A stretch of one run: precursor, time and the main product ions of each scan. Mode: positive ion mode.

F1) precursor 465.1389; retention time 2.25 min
masses: [82.9460, 125.9321, 133.0789, 140.0670, 149.9961, 180.0637, 186.0786, 193.0740, 198.0654, 217.0987, 225.0032, 229.1453, 271.1055, 282.9442, 287.1411, 300.1483, 305.1364, 306.0676, 306.0885, 322.1264, 325.1040, 376.0363, 378.0042, 409.8207, 410.0935, 433.1733, 463.1979, 465.1351]
heights: [69, 60, 69, 65, 88, 53, 60, 58, 71, 81, 115, 55, 65, 83, 53, 76, 67, 53, 67, 71, 71, 67, 74, 81, 53, 78, 97, 1000]

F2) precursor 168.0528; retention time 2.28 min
masses: [79.0487, 84.9610, 113.0322, 117.0382, 135.0501, 138.9819, 139.0510, 143.9921, 145.0201, 146.0388, 147.0377, 148.0552, 168.0526]
heights: [53, 65, 43, 89, 65, 59, 236, 39, 63, 59, 35, 75, 1000]

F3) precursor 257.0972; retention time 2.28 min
masses: [81.9495, 84.0430, 116.1040, 167.0719, 168.0542, 171.0073, 176.0746, 184.0612, 196.0995, 197.1586, 198.0980, 211.1686, 211.9942, 212.0368, 212.0845, 215.0006, 222.1385, 233.0110, 252.9250, 257.0966]
heights: [53, 58, 61, 84, 81, 71, 69, 58, 114, 53, 69, 53, 56, 53, 63, 104, 48, 76, 69, 1000]

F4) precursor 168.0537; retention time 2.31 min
masses: [84.9596, 88.0413, 109.0677, 113.0317, 121.0992, 122.0628, 123.0766, 124.9853, 126.0423, 133.0328, 139.0513, 143.9966, 146.0228, 146.0422, 148.0575, 150.1607, 151.0954, 152.9503, 155.0473, 163.0286, 168.0528]
heights: [70, 27, 27, 28, 25, 45, 27, 23, 144, 28, 115, 22, 18, 33, 173, 19, 29, 23, 59, 81, 1000]

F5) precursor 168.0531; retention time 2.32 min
masses: [79.0534, 84.9576, 99.0816, 102.9701, 104.0275, 117.0387, 122.0397, 125.9834, 126.0403, 139.0542, 142.0393, 143.9947, 144.0351, 146.0408, 148.0532, 151.0309, 151.0747, 151.0940, 155.0483, 168.0548]
heights: [32, 26, 31, 28, 26, 39, 42, 38, 24, 242, 47, 48, 34, 71, 145, 21, 30, 23, 103, 1000]

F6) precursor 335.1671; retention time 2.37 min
masses: [107.9677, 136.0720, 167.0354, 169.1014, 174.0897, 181.0920, 184.9888, 198.1097, 219.1184, 221.0160, 246.0955, 248.8905, 250.9690, 254.0889, 255.1258, 284.0438, 288.1351, 290.1412, 292.1807, 298.1088, 301.1670, 303.1396, 304.1435, 305.1465, 309.0093, 314.3871, 333.1116, 335.1650]
heights: [52, 37, 45, 45, 49, 54, 37, 64, 38, 35, 61, 43, 40, 43, 56, 50, 50, 37, 37, 35, 70, 541, 68, 42, 68, 82, 148, 1000]

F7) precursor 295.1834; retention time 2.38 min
masses: [158.0896, 165.0838, 170.1184, 179.0564, 194.0439, 195.1128, 205.0108, 207.1006, 208.1629, 247.1438, 255.0879, 260.0394, 278.1142, 278.2455, 279.1048, 293.1438]
heights: [520, 325, 260, 351, 221, 1000, 234, 338, 364, 753, 273, 480, 208, 247, 416, 351]

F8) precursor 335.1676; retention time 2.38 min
masses: [132.0818, 139.0317, 146.1077, 156.0308, 167.0693, 186.0586, 188.0668, 189.1440, 206.1190, 222.0561, 232.0434, 236.1271, 249.1426, 251.0648, 258.9151, 261.1172, 289.0626, 290.0064, 290.1571, 293.0245, 303.1385, 313.0398, 315.0637, 316.1422, 318.8882, 333.1202, 335.1688]
heights: [26, 41, 36, 40, 37, 37, 32, 28, 48, 22, 37, 21, 48, 30, 29, 34, 46, 25, 28, 29, 498, 25, 41, 22, 26, 139, 1000]

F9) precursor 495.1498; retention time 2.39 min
masses: [92.8893, 128.8515, 131.0103, 148.9272, 182.0717, 195.0584, 205.0488, 239.0833, 240.0943, 244.0847, 270.1322, 287.1458, 329.3868, 332.9316, 347.1591, 365.0517, 375.1948, 376.2035, 412.1678, 413.1694, 415.1834, 417.0416, 427.2590, 460.8259, 473.9009, 493.1725, 493.2413, 495.1471]
heights: [24, 31, 27, 25, 38, 27, 36, 64, 40, 31, 30, 29, 34, 32, 30, 31, 120, 46, 38, 48, 32, 43, 26, 37, 25, 45, 32, 1000]

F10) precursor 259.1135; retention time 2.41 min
masses: [79.0527, 83.0872, 99.1002, 100.9980, 132.0999, 154.0872, 155.0827, 223.1307, 235.0485, 235.1218, 240.1099, 241.1445, 243.0883, 253.0574, 253.0991, 257.1909, 259.1144]
heights: [84, 110, 155, 78, 71, 100, 87, 100, 136, 87, 65, 78, 94, 117, 71, 136, 1000]

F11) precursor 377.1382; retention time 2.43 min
masses: [84.0534, 105.0518, 109.0986, 113.0566, 130.0790, 134.0758, 177.9093, 198.0908, 213.9861, 214.0843, 228.9139, 229.1554, 231.0877, 245.1207, 265.0803, 275.1023, 286.1042, 289.1168, 319.1490, 351.8092, 357.8690, 358.2156, 360.1447, 364.0073, 375.0942, 375.1459, 375.1948, 377.1393]
heights: [55, 73, 91, 81, 63, 63, 55, 112, 63, 55, 65, 141, 73, 68, 65, 123, 130, 84, 204, 57, 60, 70, 73, 91, 68, 117, 63, 1000]

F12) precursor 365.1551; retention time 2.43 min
masses: [287.1459, 363.1610, 365.1566]
heights: [24, 1000, 964]

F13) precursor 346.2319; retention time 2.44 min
masses: [89.0586, 90.0623, 133.0847, 134.0883, 177.1110, 178.1144, 221.1361, 239.1457, 283.1727, 327.2001, 328.2034, 329.2061, 344.2289]
heights: [449, 34, 421, 36, 158, 21, 53, 38, 35, 1000, 295, 45, 52]

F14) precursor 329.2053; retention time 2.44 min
masses: [89.0584, 90.0620, 107.0670, 133.0846, 134.0879, 177.1110, 178.1142, 195.1227, 221.1368, 239.1467, 283.1735, 327.2004, 329.2073]
heights: [959, 51, 30, 1000, 103, 403, 48, 21, 75, 86, 77, 977, 44]

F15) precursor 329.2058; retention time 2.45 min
masses: [89.0586, 90.0619, 107.0688, 133.0844, 134.0882, 177.1104, 178.1138, 195.1222, 221.1362, 239.1470, 283.1735, 327.2000, 329.2053]
heights: [867, 51, 23, 1000, 104, 401, 56, 21, 86, 72, 78, 1000, 40]

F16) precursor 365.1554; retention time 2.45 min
masses: [305.1583, 306.1599, 363.1616, 365.1572]
heights: [120, 29, 1000, 233]

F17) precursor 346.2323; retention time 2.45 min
masses: [89.0585, 90.0614, 133.0845, 134.0886, 177.1105, 178.1140, 183.0776, 221.1358, 239.1471, 283.1747, 327.1997, 328.2030, 329.2063, 344.2264]
heights: [451, 31, 454, 46, 159, 24, 24, 45, 32, 33, 1000, 290, 54, 68]

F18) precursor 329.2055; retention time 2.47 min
masses: [87.0429, 89.0587, 90.0622, 133.0846, 134.0872, 177.1106, 178.1140, 195.1208, 221.1363, 239.1478, 283.1743, 327.1998, 329.2041]
heights: [20, 945, 55, 1000, 72, 381, 41, 20, 75, 66, 88, 861, 32]

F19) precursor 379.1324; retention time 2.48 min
masses: [95.0836, 140.8385, 145.0122, 203.0777, 207.0483, 225.0668, 233.0745, 237.0090, 251.0796, 253.1435, 265.0952, 277.0989, 278.1006, 291.1115, 303.1871, 319.1354, 320.1391, 321.1248, 377.0266, 377.1407, 379.1338]
heights: [18, 20, 33, 20, 26, 21, 31, 20, 22, 17, 53, 64, 23, 34, 18, 132, 44, 28, 23, 848, 1000]

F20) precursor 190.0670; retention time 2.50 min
masses: [114.9731, 117.0015, 117.0382, 126.0439, 129.0913, 138.0150, 139.0511, 145.0132, 147.0373, 148.0566, 161.0641, 163.0950, 168.0640, 173.1118, 181.0400, 181.0573, 190.0663]
heights: [56, 68, 57, 94, 45, 54, 61, 45, 45, 97, 651, 30, 56, 38, 43, 56, 1000]

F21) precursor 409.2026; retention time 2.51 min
masses: [116.0807, 118.0403, 127.0392, 137.0519, 149.1701, 167.1105, 190.1003, 193.0993, 196.9976, 233.0742, 273.1548, 276.0974, 279.1038, 284.0615, 299.1425, 327.3182, 339.2190, 350.9787, 353.8965, 365.1507, 371.2203, 381.2303, 391.1964, 392.1950, 392.2397, 407.1388, 407.1893, 409.2018]
heights: [49, 52, 42, 39, 52, 39, 51, 39, 45, 58, 39, 46, 43, 46, 49, 42, 39, 45, 52, 42, 48, 46, 160, 64, 39, 57, 450, 1000]

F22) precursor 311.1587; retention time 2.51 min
masses: [81.0297, 89.0613, 98.9834, 116.0473, 120.0799, 149.0699, 155.1441, 166.0871, 167.1002, 177.0880, 182.0449, 193.0980, 194.0965, 195.0316, 203.0888, 211.1089, 212.1111, 223.1023, 225.1177, 244.1001, 245.1294, 265.1966, 266.1744, 269.9703, 291.0615, 305.8189, 309.1751, 311.1601]
heights: [51, 63, 45, 51, 45, 69, 45, 47, 48, 47, 59, 140, 58, 45, 48, 101, 53, 56, 47, 58, 53, 61, 51, 45, 43, 69, 88, 1000]

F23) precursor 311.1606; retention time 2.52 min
masses: [89.0535, 99.0429, 101.0606, 112.0369, 119.0512, 121.0637, 124.0651, 128.0643, 148.0664, 163.0939, 184.9292, 193.0965, 208.8878, 209.1232, 211.0704, 211.1106, 212.0937, 237.1046, 239.1070, 267.0199, 267.1131, 280.0982, 291.0812, 293.1458, 307.8724, 309.1308, 309.1737, 311.1591]
heights: [25, 24, 29, 22, 35, 24, 25, 24, 20, 23, 20, 57, 22, 29, 21, 75, 23, 23, 27, 21, 23, 23, 22, 33, 17, 23, 119, 1000]

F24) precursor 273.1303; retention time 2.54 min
masses: [91.0519, 127.0349, 133.0653, 149.0572, 156.0737, 166.0305, 168.1938, 176.1435, 192.9101, 210.1985, 214.1482, 227.0399, 240.9206, 255.1618, 267.0775, 273.1308]
heights: [55, 40, 59, 66, 36, 49, 36, 31, 57, 28, 61, 66, 33, 35, 49, 1000]

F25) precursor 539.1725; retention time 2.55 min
masses: [102.0615, 141.0894, 153.0301, 155.0682, 159.0977, 164.0296, 213.1304, 214.0845, 214.1131, 231.1118, 258.1924, 293.1189, 304.9284, 305.1050, 337.0555, 370.0608, 380.1810, 419.2231, 437.2423, 439.2485, 458.6911, 460.1333, 462.1983, 504.1915, 523.2566, 537.1366, 537.1780, 539.1794]
heights: [38, 33, 31, 39, 35, 42, 47, 36, 46, 31, 31, 36, 29, 40, 34, 53, 31, 80, 44, 106, 33, 36, 40, 30, 30, 57, 50, 1000]

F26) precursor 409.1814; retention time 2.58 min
masses: [407.1882, 409.1832]
heights: [1000, 967]

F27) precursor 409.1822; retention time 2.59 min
masses: [349.1888, 407.1890, 409.1840]
heights: [47, 866, 1000]

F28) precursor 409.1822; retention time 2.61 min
masses: [349.1828, 407.1877, 409.1841]
heights: [133, 1000, 161]

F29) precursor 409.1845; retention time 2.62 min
masses: [349.1826, 407.1879, 409.1895]
heights: [102, 1000, 66]

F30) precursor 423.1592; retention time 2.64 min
masses: [207.0500, 233.0654, 277.0981, 363.1626, 364.1697, 365.1417, 421.1674, 423.1591]
heights: [21, 21, 36, 169, 41, 23, 1000, 549]

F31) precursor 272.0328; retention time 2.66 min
masses: [92.0480, 108.0424, 116.0261, 156.0102, 157.0120, 158.0051, 272.0355]
heights: [163, 169, 56, 1000, 93, 22, 39]

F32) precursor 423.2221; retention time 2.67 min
masses: [363.1601, 364.1673, 391.1890, 421.1670, 423.2173]
heights: [161, 32, 30, 1000, 375]

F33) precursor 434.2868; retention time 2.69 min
masses: [89.0587, 133.0845, 134.0872, 177.1108, 178.1149, 221.1377, 265.1627, 283.1699, 327.1992, 371.2273, 415.2532, 416.2549, 417.2574, 432.2795, 434.2863]
heights: [413, 476, 26, 225, 22, 55, 21, 21, 40, 40, 1000, 223, 70, 367, 21]

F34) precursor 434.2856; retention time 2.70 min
masses: [87.0429, 89.0586, 133.0847, 134.0878, 177.1110, 221.1375, 265.1632, 327.2001, 371.2271, 415.2528, 416.2562, 417.2591, 432.2798, 434.2843]
heights: [20, 313, 378, 33, 185, 69, 31, 31, 35, 1000, 227, 48, 329, 21]

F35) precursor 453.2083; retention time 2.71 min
masses: [133.0854, 211.0147, 349.1837, 407.1894, 451.1371, 451.1557, 451.2163, 453.2098]
heights: [12, 12, 17, 13, 18, 22, 564, 1000]

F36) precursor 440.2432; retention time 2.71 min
masses: [437.2351, 438.2387, 440.2450]
heights: [798, 1000, 34]

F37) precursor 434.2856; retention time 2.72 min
masses: [89.0587, 133.0845, 134.0879, 177.1109, 221.1372, 227.1032, 265.1637, 327.2000, 371.2264, 415.2528, 416.2565, 417.2592, 432.2795]
heights: [321, 368, 23, 198, 75, 24, 32, 39, 32, 1000, 229, 55, 343]

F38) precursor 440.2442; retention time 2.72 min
masses: [437.2343, 438.2383, 440.2437]
heights: [774, 1000, 27]

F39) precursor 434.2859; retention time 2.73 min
masses: [89.0585, 133.0847, 134.0883, 177.1108, 221.1370, 265.1633, 327.2009, 371.2276, 415.2531, 416.2563, 417.2582, 432.2792, 434.2842]
heights: [300, 365, 33, 193, 73, 27, 35, 36, 1000, 226, 50, 332, 21]

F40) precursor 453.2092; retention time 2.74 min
masses: [393.2091, 451.2142, 453.2124]
heights: [122, 1000, 110]

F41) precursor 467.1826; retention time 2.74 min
masses: [145.0211, 159.1182, 163.0265, 177.1077, 181.0385, 183.0733, 207.0625, 221.0625, 225.0625, 227.1027, 238.0729, 242.0996, 246.0263, 255.0879, 267.1570, 291.0848, 292.0609, 301.1700, 353.9559, 363.1167, 373.1326, 380.0978, 389.1737, 407.1859, 414.0788, 465.0717, 465.1943, 467.1812]
heights: [28, 21, 17, 17, 17, 17, 36, 18, 19, 25, 26, 18, 18, 24, 19, 20, 17, 24, 18, 20, 17, 18, 18, 27, 20, 17, 297, 1000]

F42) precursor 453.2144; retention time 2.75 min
masses: [393.2085, 451.2143, 453.2146]
heights: [119, 1000, 71]

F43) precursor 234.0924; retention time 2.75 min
masses: [89.0632, 126.0423, 139.0484, 145.0175, 147.0368, 148.0566, 152.0590, 159.0486, 161.0631, 163.0274, 169.0049, 174.0739, 175.0799, 176.9998, 177.0636, 178.9986, 181.0599, 183.0718, 195.0520, 205.0153, 205.0689, 205.0917, 212.0817, 216.0268, 222.7407, 223.0768, 225.0842, 234.0960]
heights: [62, 79, 81, 117, 95, 75, 183, 75, 143, 112, 62, 148, 75, 79, 81, 70, 121, 306, 66, 73, 68, 341, 126, 73, 128, 101, 66, 1000]

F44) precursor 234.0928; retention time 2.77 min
masses: [115.0069, 117.9599, 132.9801, 136.0607, 139.0471, 145.0673, 146.0397, 151.0267, 152.0575, 153.0596, 159.0297, 160.0492, 160.1154, 161.0627, 163.0193, 165.0772, 173.0733, 179.1154, 181.0409, 183.0765, 184.0730, 189.0383, 203.0757, 205.0908, 207.0533, 211.1492, 224.0831, 234.0913]
heights: [76, 73, 41, 63, 212, 50, 78, 69, 102, 69, 39, 69, 37, 63, 52, 65, 54, 76, 63, 58, 78, 39, 63, 194, 156, 71, 52, 1000]

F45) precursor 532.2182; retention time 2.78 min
masses: [89.0594, 219.0768, 222.0631, 231.0717, 232.0530, 247.0766, 254.0823, 265.0836, 269.1189, 275.0881, 282.0935, 283.1755, 295.0561, 297.0737, 310.1586, 323.1526, 343.1049, 351.1066, 355.1613, 357.1295, 413.1270, 419.7653, 424.1271, 468.1610, 473.1445, 474.1418, 475.1494, 532.2160]
heights: [65, 66, 50, 41, 66, 63, 55, 75, 39, 102, 49, 39, 57, 39, 41, 42, 39, 58, 44, 82, 69, 58, 41, 46, 706, 260, 116, 1000]

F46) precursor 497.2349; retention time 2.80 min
masses: [451.2085, 495.2422, 497.2355]
heights: [14, 568, 1000]

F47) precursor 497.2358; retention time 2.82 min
masses: [437.2364, 438.2389, 495.2407, 497.2358]
heights: [120, 22, 1000, 422]

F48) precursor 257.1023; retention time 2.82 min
masses: [92.0343, 117.0363, 125.0222, 126.0215, 135.0318, 138.0313, 139.0303, 147.0385, 148.0386, 149.0352, 160.0443, 161.0602, 174.0708, 176.0587, 178.0004, 179.0001, 181.0328, 182.0560, 183.0757, 204.0707, 205.0119, 205.0913, 207.0347, 211.1377, 227.1015, 235.0979, 249.0423, 257.1042]
heights: [91, 102, 78, 114, 100, 399, 80, 513, 127, 91, 379, 172, 94, 89, 91, 260, 91, 238, 177, 299, 230, 172, 78, 86, 114, 175, 219, 1000]

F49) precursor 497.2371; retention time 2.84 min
masses: [437.2345, 438.2384, 495.2408, 497.2396]
heights: [119, 27, 1000, 105]

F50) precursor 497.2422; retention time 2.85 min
masses: [437.2351, 438.2395, 495.2406, 497.2415]
heights: [132, 25, 1000, 68]

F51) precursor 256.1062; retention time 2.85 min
masses: [100.9852, 129.0278, 133.0194, 138.0444, 139.0524, 145.0166, 146.0408, 160.0432, 161.0625, 163.0276, 168.0491, 174.0688, 174.1612, 182.0545, 183.0751, 189.0423, 196.0835, 203.0738, 205.0878, 205.1201, 206.0912, 207.0533, 219.0372, 227.1022, 237.1265, 239.1438, 251.0770, 256.1060]
heights: [44, 56, 53, 53, 100, 101, 53, 57, 94, 66, 117, 40, 44, 48, 238, 42, 49, 49, 295, 53, 40, 93, 45, 175, 44, 49, 63, 1000]

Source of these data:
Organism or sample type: Homo sapiens
Acquired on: maXis
Study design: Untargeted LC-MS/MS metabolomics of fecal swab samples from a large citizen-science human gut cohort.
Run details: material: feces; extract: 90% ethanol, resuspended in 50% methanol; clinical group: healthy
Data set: AmericanGut3K dataset
MassIVE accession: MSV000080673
